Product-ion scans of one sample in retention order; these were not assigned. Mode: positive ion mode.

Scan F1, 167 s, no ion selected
 m/z (Th)    I(rel)
===================
 150.1000      26.5
 156.1000       4.4
 194.0000     100.0

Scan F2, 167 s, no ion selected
 m/z (Th)    I(rel)
===================
 150.1000      22.4
 156.1000       4.9
 194.0000     100.0

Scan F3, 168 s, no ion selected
 m/z (Th)    I(rel)
===================
 150.1000      20.0
 156.1000       2.5
 194.0000     100.0

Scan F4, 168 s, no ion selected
 m/z (Th)    I(rel)
===================
 150.1000      35.7
 156.1000       2.0
 194.0000     100.0

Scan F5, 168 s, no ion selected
 m/z (Th)    I(rel)
===================
 150.1000      45.6
 156.1000       4.2
 194.0000     100.0
 208.0000       2.4

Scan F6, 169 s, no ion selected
 m/z (Th)    I(rel)
===================
 150.1000      37.6
 156.1000       6.2
 194.0000     100.0
 208.0000       2.8

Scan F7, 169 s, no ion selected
 m/z (Th)    I(rel)
===================
 150.1000      27.0
 156.1000       5.3
 194.0000     100.0

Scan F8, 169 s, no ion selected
 m/z (Th)    I(rel)
===================
 150.1000      21.4
 156.1000       4.9
 194.0000     100.0
 208.0000       1.2

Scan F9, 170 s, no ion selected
 m/z (Th)    I(rel)
===================
 150.1000      34.3
 156.1000       3.3
 194.0000     100.0
 208.0000       3.5

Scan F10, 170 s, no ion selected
 m/z (Th)    I(rel)
===================
 150.1000      19.5
 156.1000       3.1
 194.0000     100.0

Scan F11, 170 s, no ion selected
 m/z (Th)    I(rel)
===================
 150.1000      20.4
 156.1000       6.0
 194.0000     100.0
 208.0000       1.7

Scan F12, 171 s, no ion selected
 m/z (Th)    I(rel)
===================
 150.1000      28.9
 156.1000       6.3
 194.0000     100.0

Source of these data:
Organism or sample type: Mus musculus
MS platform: Waters Xevo-TQ-S
Material: Liver
Method: ion-pair reversed phase LC-MS/MS, Xevo TQ-S
Time: 28 days
Treatment: TCDD
Dose: 10.0 microgram per kilogram
Project: Prj171 Mm TCDD RDDR-28D Male
